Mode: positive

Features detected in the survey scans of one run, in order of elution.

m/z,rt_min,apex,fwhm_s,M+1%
171.998,3.97,1.0e1,4,-
640.284,3.97,1.7e1,6,82
102.017,3.97,1.0e1,12,-
291.180,3.99,3.3e1,2,-
112.962,3.99,1.1e1,5,-
582.166,4.00,3.0e1,4,34
128.955,4.01,4.0e1,9,-
130.011,4.01,1.0e1,6,-
209.159,4.02,2.9e1,2,-
191.145,4.02,2.6e1,2,-
442.126,4.02,2.2e1,4,-
115.970,4.03,1.5e1,2,-
111.022,4.03,3.9e1,30,-
111.985,4.04,1.9e1,10,-
154.994,4.04,1.2e1,5,-
587.139,4.05,2.2e1,3,-
433.124,4.05,1.2e1,5,-
958.157,4.08,1.4e1,3,-
481.982,4.08,2.0e1,3,-
787.232,4.09,4.8e1,2,-
612.167,4.09,4.2e1,4,-
304.168,4.09,2.0e1,3,-
422.069,4.09,1.7e1,3,-
194.514,4.09,1.3e1,4,-
111.990,4.11,1.3e1,5,-
481.098,4.12,1.6e1,4,-
100.509,4.12,1.1e1,6,-
159.109,4.13,1.7e1,4,-
156.973,4.14,1.3e1,7,-
115.966,4.14,1.3e1,8,-
1182.224,4.15,5.0e1,3,112
610.264,4.15,4.8e1,3,-
664.078,4.15,4.7e1,3,-
774.212,4.15,2.3e1,4,-
592.619,4.15,2.2e1,3,-
331.555,4.15,1.3e1,3,-
591.616,4.16,3.3e1,3,-
331.061,4.16,2.1e1,4,-
445.121,4.16,2.1e1,3,-
1746.393,4.16,1.2e1,2,-
330.553,4.17,3.2e1,4,-
158.006,4.19,2.9e1,3,-
159.970,4.19,1.3e1,3,-
110.021,4.21,1.8e1,19,-
112.016,4.21,1.4e1,7,-
145.934,4.22,2.0e1,17,-
111.990,4.23,1.5e1,8,-
169.987,4.23,1.2e1,5,-
141.963,4.25,3.2e1,6,-
553.247,4.25,1.4e1,4,-
449.111,4.28,3.8e1,3,-
633.126,4.28,2.4e1,3,-
1245.264,4.29,3.3e1,3,-
648.571,4.29,1.8e1,4,-
653.084,4.29,1.7e1,4,-
536.236,4.30,3.5e1,3,-
636.253,4.30,1.7e1,2,-
647.091,4.30,1.0e1,3,-
137.064,4.35,4.7e1,2,-
186.962,4.36,4.1e1,21,-
339.078,4.36,2.2e1,5,-
130.013,4.36,1.6e1,4,-
172.000,4.37,1.1e1,5,-
105.036,4.38,3.7e1,3,-
756.194,4.38,3.3e1,3,-
779.200,4.38,2.4e1,4,37
755.187,4.38,2.3e1,3,-
406.565,4.38,1.3e1,3,-
518.231,4.39,3.2e1,4,-
536.232,4.39,2.6e1,3,-
812.118,4.39,2.5e1,3,-
1514.405,4.39,2.1e1,3,-
593.149,4.39,2.0e1,4,-
784.154,4.39,1.6e1,4,-
479.221,4.39,1.4e1,3,-
567.173,4.39,1.3e1,3,-
803.217,4.41,1.6e1,5,-
647.165,4.41,4.4e1,4,-
840.137,4.41,3.5e1,3,-
842.143,4.41,2.3e1,3,-
801.200,4.42,4.8e1,3,43
1464.308,4.42,3.5e1,4,94
724.122,4.42,1.2e1,5,-
340.054,4.43,3.1e1,3,-
785.199,4.43,3.0e1,3,-
186.959,4.46,3.0e1,2,-
159.976,4.47,1.5e1,6,-
145.935,4.47,1.5e1,9,-
110.022,4.47,1.4e1,10,-
112.018,4.47,1.4e1,18,-
100.514,4.47,1.0e1,6,-
158.007,4.48,2.5e1,15,-
611.160,4.48,2.5e1,7,-
461.198,4.49,2.5e1,3,-
593.159,4.49,2.2e1,4,-
114.970,4.49,1.5e1,4,-
171.997,4.49,1.2e1,10,-
580.180,4.49,1.0e1,4,-
611.177,4.50,2.2e1,5,41
111.987,4.50,2.1e1,7,-
